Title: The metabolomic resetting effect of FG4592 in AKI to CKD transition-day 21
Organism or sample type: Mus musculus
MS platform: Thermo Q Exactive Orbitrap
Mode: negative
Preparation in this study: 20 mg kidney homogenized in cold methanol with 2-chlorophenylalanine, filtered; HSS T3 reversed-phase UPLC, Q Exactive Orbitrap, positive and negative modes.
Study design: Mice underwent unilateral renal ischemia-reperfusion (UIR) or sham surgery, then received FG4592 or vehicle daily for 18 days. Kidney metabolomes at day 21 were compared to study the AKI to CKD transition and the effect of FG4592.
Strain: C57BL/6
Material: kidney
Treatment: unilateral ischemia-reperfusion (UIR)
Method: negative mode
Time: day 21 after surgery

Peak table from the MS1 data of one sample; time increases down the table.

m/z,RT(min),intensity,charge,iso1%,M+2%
200.056,2.11,3.4e5,-,-,-
115.039,2.11,2.6e5,-,-,-
159.029,2.11,2.0e5,-,-,-
168.029,2.11,1.6e5,-,-,-
248.054,2.11,1.5e5,-,-,-
170.045,2.11,1.4e5,-,-,-
281.099,2.11,1.3e5,-,-,-
110.023,2.11,1.3e5,-,-,-
295.007,2.11,1.0e5,-,-,-
131.070,2.11,9.9e4,-,-,-
251.952,2.11,9.9e4,-,-,-
221.990,2.11,5.6e4,-,-,-
246.044,2.11,5.0e4,-,-,-
196.054,2.11,4.5e4,-,-,-
158.977,2.13,7.4e5,-,-,-
133.013,2.13,5.7e5,-,-,-
194.045,2.13,2.8e5,-,-,-
211.108,2.13,2.6e5,-,-,-
327.024,2.13,2.2e5,-,-,-
374.157,2.13,1.8e5,-,-,-
230.012,2.13,1.7e5,-,-,-
165.066,2.13,1.6e5,-,-,-
293.125,2.13,1.5e5,-,-,-
208.061,2.13,1.2e5,-,-,-
181.061,2.13,1.1e5,-,-,-
164.038,2.13,7.6e4,-,-,-
151.050,2.13,6.2e4,-,-,-
326.111,2.13,5.6e4,-,-,-
115.919,2.16,5.3e5,-,-,-
172.957,2.16,5.1e5,-,-,-
206.012,2.16,3.9e5,-,-,-
260.045,2.16,2.9e5,-,-,-
198.074,2.16,2.4e5,-,-,-
192.980,2.16,2.2e5,-,-,-
117.927,2.16,1.9e5,-,-,-
146.027,2.16,1.6e5,-,-,-
257.089,2.16,1.3e5,-,-,-
182.045,2.16,1.3e5,-,-,-
171.007,2.16,1.1e5,-,-,-
286.061,2.16,9.9e4,-,-,-
